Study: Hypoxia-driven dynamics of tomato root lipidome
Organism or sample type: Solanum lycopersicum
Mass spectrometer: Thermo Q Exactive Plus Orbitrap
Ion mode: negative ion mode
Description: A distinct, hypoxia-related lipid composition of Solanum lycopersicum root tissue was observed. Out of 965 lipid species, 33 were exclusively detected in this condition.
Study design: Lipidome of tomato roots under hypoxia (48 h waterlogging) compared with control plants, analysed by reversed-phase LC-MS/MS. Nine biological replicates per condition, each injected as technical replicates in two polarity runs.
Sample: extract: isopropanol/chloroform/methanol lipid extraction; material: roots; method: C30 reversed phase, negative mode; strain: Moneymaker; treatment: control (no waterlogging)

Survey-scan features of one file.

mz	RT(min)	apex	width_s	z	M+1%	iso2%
170.832	22.78	5.7e4	8	-	-	-
100.945	22.78	5.6e4	27	-	-	-
242.906	22.78	5.6e4	10	-	-	-
260.899	22.78	5.6e4	8	-	-	-
918.716	22.78	5.2e4	15	-	-	-
112.946	22.81	1.4e5	10	-	-	-
157.900	22.81	1.3e5	18	-	-	-
810.556	22.81	1.2e5	8	1	52	-
664.623	22.81	1.1e5	10	-	-	-
822.614	22.81	9.2e4	8	1	62	-
274.896	22.81	6.4e4	15	-	-	-
700.602	22.84	1.1e5	8	1	53	-
898.655	22.86	2.4e5	8	1	61	14
917.714	22.86	1.3e5	16	-	-	-
112.991	22.86	5.3e4	81	-	-	-
415.224	22.89	1.7e5	338	-	-	-
371.224	22.89	9.5e4	200	-	-	-
111.007	22.89	6.7e4	185	-	-	-
383.259	22.92	3.9e5	150	-	-	-
112.981	22.92	1.9e5	34	-	-	-
869.651	22.92	9.0e4	10	1	63	-
881.652	22.94	2.5e5	10	1	67	22
728.643	22.94	6.9e4	10	1	41	-
127.039	22.97	8.4e4	26	-	-	-
115.915	23.00	9.1e4	29	-	-	-
260.916	23.00	6.8e4	56	-	-	-
329.902	23.00	5.5e4	23	-	-	-
226.978	23.02	4.2e5	18	1	5	-
118.923	23.02	3.8e5	29	-	-	-
117.918	23.02	3.5e5	31	-	-	-
138.018	23.02	3.1e5	94	1	8	-
130.928	23.02	2.1e5	58	-	-	-
884.638	23.02	1.1e5	11	1	59	-
113.024	23.02	1.0e5	23	-	-	-
158.981	23.02	8.7e4	51	-	-	-
158.910	23.02	8.5e4	26	-	-	-
158.892	23.02	8.0e4	29	-	-	-
236.930	23.02	7.9e4	8	-	-	-
160.934	23.02	7.8e4	8	-	-	-
303.899	23.02	7.4e4	8	-	-	-
294.950	23.02	6.4e4	15	-	-	-
116.924	23.02	6.3e4	11	-	-	-
116.931	23.02	5.9e4	27	-	-	-
261.914	23.05	1.6e5	27	-	-	-
343.853	23.05	6.5e4	48	-	-	-
332.827	23.05	6.3e4	15	-	-	-
234.929	23.05	5.7e4	8	-	-	-
800.618	23.08	2.5e5	10	1	48	-
808.629	23.08	1.6e5	8	1	34	-
740.642	23.08	1.5e5	10	1	49	-
854.619	23.08	7.5e4	10	1	60	-
146.922	23.10	2.7e5	23	-	-	-
112.946	23.13	2.2e5	38	-	-	-
239.059	23.13	8.8e4	11	-	-	-
101.634	23.13	8.1e4	8	-	-	-
165.040	23.13	6.3e4	8	-	-	-
313.079	23.13	5.6e4	8	-	-	-
223.028	23.13	5.6e4	6	-	-	-
981.717	23.21	6.4e4	8	-	-	-
303.899	23.24	9.2e4	18	-	-	-
177.884	23.24	5.9e4	14	-	-	-
224.880	23.26	3.7e5	16	-	-	-
162.892	23.26	3.3e5	18	-	-	-
187.888	23.26	2.7e5	14	-	-	-
188.887	23.26	2.6e5	13	-	-	-
196.878	23.26	1.8e5	11	-	-	-
213.910	23.26	1.7e5	18	-	-	-
189.888	23.26	1.5e5	14	-	-	-
161.893	23.26	1.4e5	18	-	-	-
158.892	23.26	1.4e5	13	-	-	-
583.136	23.26	9.1e4	19	-	-	-
629.127	23.26	8.9e4	11	1	52	-
190.880	23.26	8.4e4	13	-	-	-
195.879	23.26	8.3e4	6	-	-	-
160.934	23.26	8.1e4	18	-	-	-
211.850	23.26	7.9e4	13	-	-	-
274.896	23.26	7.3e4	13	-	-	-
214.846	23.26	6.5e4	11	-	-	-
990.755	23.26	6.5e4	10	1	84	-
162.887	23.26	5.7e4	10	-	-	-
196.854	23.26	5.4e4	18	-	-	-
192.878	23.26	5.2e4	10	-	-	-
133.922	23.29	5.4e5	19	-	-	-
643.179	23.29	4.7e5	11	1	57	21
136.890	23.29	4.2e5	11	-	-	-
221.878	23.29	4.2e5	11	-	-	-
259.901	23.29	3.7e5	10	-	-	-
190.888	23.29	3.6e5	14	-	-	-
218.877	23.29	3.6e5	14	-	-	-
117.918	23.29	3.5e5	18	-	-	-
184.889	23.29	2.8e5	11	1	11	57
336.856	23.29	2.8e5	13	1	15	48
156.894	23.29	2.5e5	16	-	-	-
159.893	23.29	2.3e5	18	-	-	-
212.849	23.29	2.3e5	11	-	-	-
160.892	23.29	2.2e5	19	-	-	-
103.039	23.29	1.8e5	118	-	-	-
201.858	23.29	1.8e5	10	-	-	-
333.856	23.29	1.7e5	13	-	-	-
135.894	23.29	1.7e5	11	-	-	-
341.857	23.29	1.7e5	48	-	-	-
164.894	23.29	1.5e5	16	-	-	-
256.906	23.29	1.5e5	10	-	-	-
330.857	23.29	1.5e5	14	-	-	-
192.890	23.29	1.4e5	13	-	-	-
183.897	23.29	1.4e5	14	-	-	-
206.850	23.29	1.2e5	13	-	-	-
102.931	23.29	1.1e5	16	-	-	-
208.848	23.29	1.1e5	11	-	-	-
194.878	23.29	1.1e5	10	-	-	-
146.927	23.29	9.7e4	18	-	-	-
158.968	23.29	9.6e4	48	-	-	-
214.851	23.29	9.1e4	11	-	-	-
290.866	23.29	9.1e4	19	-	-	-
193.879	23.29	9.0e4	11	-	-	-
260.899	23.29	8.5e4	10	-	-	-
194.883	23.29	8.1e4	11	-	-	-
170.832	23.29	7.7e4	10	-	-	-
176.912	23.29	7.4e4	13	-	-	-
164.888	23.29	7.3e4	13	-	-	-
287.866	23.29	7.2e4	18	-	-	-
843.636	23.29	6.7e4	6	-	-	-
158.911	23.29	6.7e4	16	-	-	-
198.864	23.29	6.5e4	11	-	-	-
198.880	23.29	6.4e4	10	-	-	-
180.883	23.29	6.4e4	18	-	-	-
989.729	23.29	6.3e4	6	-	-	-
288.865	23.29	6.2e4	19	-	-	-
180.859	23.29	6.2e4	13	-	-	-
137.891	23.29	6.1e4	11	-	-	-
191.883	23.29	5.9e4	13	-	-	-
161.889	23.29	5.8e4	10	-	-	-
116.887	23.29	5.6e4	15	-	-	-
129.878	23.29	5.2e4	14	-	-	-
546.192	23.29	5.2e4	10	-	-	-
101.932	23.32	4.1e5	21	-	-	-
142.928	23.32	3.8e5	18	-	-	-
100.925	23.32	3.3e5	21	1	7	-
895.667	23.32	2.1e5	8	1	63	25
334.855	23.32	1.9e5	13	-	-	-
342.855	23.32	1.9e5	50	-	-	-
210.848	23.32	1.6e5	11	-	-	-
826.632	23.32	1.6e5	10	1	47	-
209.849	23.32	1.4e5	13	-	-	-
157.900	23.32	1.2e5	16	-	-	-
900.715	23.32	1.0e5	8	1	63	-
180.972	23.32	8.7e4	50	-	-	-
115.960	23.32	8.3e4	16	-	-	-
251.885	23.32	7.7e4	15	-	-	-
132.899	23.32	7.5e4	11	-	-	-
150.889	23.32	7.2e4	11	-	-	-
214.909	23.32	6.6e4	16	-	-	-
284.867	23.32	6.6e4	18	-	-	-
173.868	23.32	6.0e4	14	-	-	-
641.184	23.32	5.7e4	13	-	-	-
329.902	23.32	5.5e4	18	-	-	-
168.835	23.32	5.3e4	11	-	-	-
335.856	23.35	1.5e5	13	-	-	-
199.850	23.35	1.2e5	18	1	22	-
332.855	23.35	1.1e5	14	-	-	-
210.916	23.35	1.1e5	19	-	-	-
206.972	23.35	9.1e4	50	-	-	-
115.915	23.35	8.6e4	18	-	-	-
127.039	23.35	8.5e4	19	-	-	-
340.860	23.35	7.0e4	50	-	-	-
115.916	23.35	6.9e4	11	-	-	-
116.924	23.35	5.5e4	15	-	-	-
808.613	23.37	6.0e4	8	-	-	-
809.616	23.37	5.5e4	6	-	-	-
116.968	23.37	5.5e4	19	-	-	-
113.023	23.40	2.7e5	10	-	-	-
694.636	23.40	1.2e5	10	-	-	-
112.980	23.43	1.8e5	14	-	-	-
112.998	23.43	8.5e4	23	-	-	-
930.725	23.43	7.8e4	10	1	56	-
112.981	23.45	1.7e5	6	-	-	-
437.206	23.45	1.4e5	8	-	-	-
724.647	23.48	2.6e5	8	1	47	-
838.631	23.48	2.5e5	9	1	50	-
792.634	23.48	8.7e4	8	1	38	-
113.023	23.56	1.4e5	5	-	-	-
112.998	23.56	8.3e4	12	-	-	-
883.667	23.63	2.8e5	8	1	54	21
952.738	23.64	7.1e4	8	1	62	-
898.699	23.65	1.3e5	8	1	61	-
113.988	23.66	3.0e5	7	-	-	-
113.023	23.66	1.6e5	10	-	-	-
127.039	23.68	8.5e4	9	-	-	-
894.621	23.72	6.0e4	10	1	41	-
974.564	23.72	5.9e4	9	-	-	-
112.980	23.74	1.2e5	31	-	-	-
975.563	23.74	1.0e5	11	1	61	-
712.647	23.79	5.4e5	8	1	42	12
112.998	23.79	1.0e5	13	-	-	-
551.199	23.82	2.2e5	23	1	28	-
643.179	23.82	1.9e5	26	-	-	-
780.634	23.82	1.3e5	8	-	-	-
236.930	23.82	9.0e4	23	-	-	-
158.980	23.82	6.9e4	23	-	-	-
583.136	23.82	6.7e4	23	-	-	-
383.259	23.85	4.0e5	29	1	28	-
101.932	23.85	3.7e5	24	1	7	-
121.028	23.85	3.1e5	25	1	8	-
189.920	23.85	2.9e5	26	-	-	-
597.189	23.85	2.9e5	24	1	42	-
437.206	23.85	2.0e5	23	-	-	-
407.169	23.85	1.0e5	24	1	27	-
340.860	23.85	7.9e4	21	-	-	-
115.924	23.85	7.7e4	24	-	-	-
247.119	23.85	7.0e4	81	-	-	-
193.086	23.85	5.8e4	30	-	-	-
113.925	23.87	4.8e5	11	-	-	-
159.978	23.87	4.3e5	26	-	-	-
160.973	23.87	3.7e5	26	-	-	-
112.946	23.87	2.0e5	20	-	-	-
130.928	23.87	1.9e5	24	-	-	-
145.926	23.87	8.9e4	21	-	-	-
186.887	23.87	7.4e4	23	-	-	-
158.892	23.87	7.0e4	11	-	-	-
176.912	23.87	6.4e4	26	-	-	-
483.196	23.87	6.3e4	23	-	-	-
978.754	23.87	5.7e4	10	-	-	-
134.893	23.90	4.3e5	10	-	-	-
792.634	23.90	3.8e5	8	1	42	13
838.624	23.90	3.0e5	8	1	56	23
134.921	23.90	1.1e5	26	-	-	-
127.039	23.90	8.4e4	18	-	-	-
206.883	23.90	8.1e4	23	-	-	-
158.910	23.90	7.6e4	26	-	-	-
118.932	23.90	7.1e4	24	-	-	-
158.969	23.90	6.8e4	16	-	-	-
206.850	23.90	6.3e4	21	-	-	-
212.849	23.93	7.8e4	21	-	-	-
161.893	23.93	7.4e4	24	-	-	-
115.879	23.93	7.1e4	26	-	-	-
112.991	23.93	5.1e4	29	-	-	-
133.922	23.95	4.5e5	26	1	11	-
415.224	23.95	1.7e5	28	-	-	-
136.890	23.95	1.4e5	21	-	-	-
112.988	23.95	1.3e5	28	-	-	-
199.850	23.95	9.5e4	19	-	-	-
158.968	23.95	9.3e4	24	-	-	-
115.915	23.95	8.7e4	16	-	-	-
845.651	23.95	7.8e4	6	-	-	-
100.945	23.95	6.2e4	19	-	-	-
233.930	23.95	6.0e4	26	-	-	-
113.925	23.98	5.4e5	8	-	-	-
114.933	23.98	4.0e5	23	-	-	-
342.855	23.98	1.7e5	25	-	-	-
218.877	23.98	1.6e5	21	-	-	-
131.914	23.98	1.4e5	26	1	13	-
644.181	23.98	1.0e5	26	-	-	-
180.972	23.98	9.7e4	21	-	-	-
157.900	23.98	8.3e4	19	-	-	-
164.895	23.98	8.2e4	24	-	-	-
183.897	23.98	7.5e4	23	-	-	-
173.925	23.98	7.3e4	26	-	-	-
210.848	23.98	6.6e4	19	-	-	-
438.209	23.98	6.5e4	23	-	-	-
343.853	23.98	5.9e4	22	-	-	-
335.856	23.98	5.7e4	15	-	-	-
226.978	24.01	5.2e5	21	1	7	-
134.893	24.01	4.6e5	11	-	-	-
222.878	24.01	4.4e5	21	-	-	-
118.923	24.01	4.3e5	15	-	-	-
258.901	24.01	4.2e5	19	-	-	-
219.878	24.01	2.6e5	23	-	-	-
113.023	24.01	2.6e5	26	-	-	-
200.858	24.01	2.2e5	21	-	-	-
162.892	24.01	2.1e5	23	-	-	-
224.880	24.01	2.0e5	21	-	-	-
213.910	24.01	1.9e5	21	1	11	-
160.917	24.01	1.8e5	23	-	-	-
118.935	24.01	1.4e5	23	-	-	-
187.888	24.01	1.4e5	21	-	-	-
336.856	24.01	1.2e5	19	-	-	-
353.212	24.01	1.1e5	30	-	-	-
158.892	24.01	9.7e4	6	-	-	-
210.916	24.01	9.2e4	21	-	-	-
102.931	24.01	9.1e4	26	-	-	-
319.873	24.01	8.9e4	8	-	-	-
333.856	24.01	8.8e4	21	-	-	-
332.827	24.01	8.2e4	15	-	-	-
101.923	24.01	8.1e4	24	-	-	-
330.857	24.01	7.9e4	19	-	-	-
160.990	24.01	7.4e4	23	-	-	-
158.981	24.01	7.4e4	16	-	-	-
159.040	24.01	7.3e4	26	-	-	-
192.890	24.01	7.2e4	21	-	-	-
160.934	24.01	7.1e4	19	-	-	-
251.885	24.01	7.1e4	21	-	-	-
115.960	24.01	7.0e4	19	-	-	-
303.899	24.01	6.9e4	16	-	-	-
209.849	24.01	6.0e4	23	-	-	-
135.894	24.01	5.8e4	19	-	-	-
677.552	24.01	5.4e4	6	-	-	-
329.902	24.01	5.4e4	21	-	-	-
271.016	24.01	5.2e4	21	-	-	-
142.928	24.03	3.1e5	21	-	-	-
220.877	24.03	3.0e5	21	-	-	-
216.879	24.03	2.4e5	21	-	-	-
145.930	24.03	2.4e5	23	-	-	-
112.980	24.03	2.2e5	21	-	-	-
190.888	24.03	1.9e5	21	-	-	-
112.944	24.03	1.7e5	15	-	-	-
221.878	24.03	1.7e5	21	-	-	-
341.857	24.03	1.4e5	25	-	-	-
156.894	24.03	1.3e5	23	-	-	-
188.887	24.03	1.3e5	21	-	-	-
184.889	24.03	1.2e5	21	1	23	-
128.958	24.03	1.0e5	199	-	-	-
259.901	24.03	1.0e5	19	-	-	-
128.927	24.03	8.4e4	23	-	-	-
334.855	24.03	8.2e4	21	-	-	-
146.927	24.03	7.8e4	24	-	-	-
294.950	24.03	6.9e4	21	-	-	-
189.888	24.03	6.8e4	21	-	-	-
299.919	24.03	6.5e4	24	-	-	-
257.909	24.03	6.1e4	23	-	-	-
115.941	24.03	5.9e4	24	-	-	-
332.855	24.03	5.7e4	18	-	-	-
214.909	24.03	5.6e4	19	-	-	-
338.858	24.03	5.5e4	21	-	-	-
288.865	24.03	5.5e4	23	-	-	-
124.990	24.03	5.4e4	24	-	-	-
177.884	24.03	5.3e4	18	-	-	-
248.960	24.06	2.0e5	21	-	-	-
160.892	24.06	1.6e5	23	-	-	-
814.634	24.06	1.2e5	8	1	40	-
290.866	24.06	8.7e4	21	-	-	-
201.940	24.06	6.5e4	25	-	-	-
208.848	24.06	5.9e4	18	-	-	-
144.959	24.06	5.6e4	23	-	-	-
112.981	24.09	2.2e5	25	-	-	-
228.905	24.09	1.4e5	26	-	-	-
115.916	24.09	7.0e4	24	-	-	-
101.940	24.09	6.1e4	26	-	-	-
287.866	24.09	5.8e4	23	-	-	-
115.880	24.09	5.5e4	21	-	-	-
928.702	24.11	2.7e5	8	1	60	16
754.657	24.11	2.3e5	8	1	43	-
127.039	24.11	9.4e4	8	-	-	-
868.636	24.11	7.9e4	10	1	52	-
822.644	24.11	7.7e4	10	1	59	-
433.369	24.11	5.4e4	26	-	-	-
239.060	24.11	5.2e4	8	-	-	-
966.754	24.11	5.2e4	7	1	51	-
148.918	24.14	1.7e5	733	-	-	-
112.998	24.17	8.9e4	36	-	-	-
912.715	24.19	6.1e4	6	1	72	25
847.658	24.23	1.0e5	9	-	-	-
983.732	24.26	1.7e5	6	1	66	27
840.649	24.29	2.1e5	9	1	55	20
138.019	24.33	2.8e5	41	-	-	-
991.746	24.33	1.4e5	7	1	57	22
726.662	24.36	2.4e5	6	1	55	-
112.980	24.36	2.0e5	12	-	-	-
384.263	24.36	1.4e5	25	-	-	-
341.240	24.36	5.6e4	25	-	-	-
852.648	24.39	2.4e5	8	1	60	14
353.212	24.39	1.1e5	25	-	-	-
134.921	24.39	6.7e4	26	-	-	-
794.649	24.39	5.3e4	6	-	-	-
156.980	24.41	4.6e5	25	-	-	-
258.901	24.41	2.0e5	16	-	-	-
189.920	24.41	2.0e5	25	-	-	-
142.928	24.41	1.9e5	24	-	-	-
224.880	24.41	1.5e5	21	-	-	-
130.928	24.41	1.3e5	25	-	-	-
200.858	24.41	1.1e5	23	-	-	-
187.888	24.41	9.2e4	24	-	-	-
911.683	24.41	7.7e4	8	-	-	-
299.919	24.41	6.8e4	11	-	-	-
206.883	24.41	6.1e4	24	-	-	-
333.856	24.41	5.1e4	16	-	-	-
145.923	24.44	4.6e5	24	-	-	-
222.878	24.44	3.5e5	21	-	-	-
113.925	24.44	3.4e5	24	-	-	-
133.922	24.44	2.7e5	25	1	12	-
220.877	24.44	2.6e5	21	-	-	-
114.933	24.44	2.5e5	24	-	-	-
101.932	24.44	2.3e5	24	-	-	-
219.878	24.44	2.3e5	21	-	-	-
112.980	24.44	2.1e5	26	-	-	-
216.879	24.44	2.1e5	21	-	-	-
162.892	24.44	1.8e5	24	-	-	-
643.179	24.44	1.7e5	23	1	47	19
916.702	24.44	1.6e5	10	1	67	-
145.930	24.44	1.5e5	24	-	-	-
190.888	24.44	1.4e5	23	-	-	-
738.662	24.44	1.4e5	8	1	48	-
221.878	24.44	1.4e5	21	-	-	-
160.917	24.44	1.4e5	23	-	-	-
218.877	24.44	1.3e5	21	-	-	-
160.892	24.44	1.3e5	23	-	-	-
131.914	24.44	1.2e5	23	-	-	-
156.894	24.44	1.2e5	24	-	-	-
188.887	24.44	1.0e5	23	-	-	-
184.889	24.44	9.2e4	23	-	-	-
213.910	24.44	9.1e4	24	-	-	-
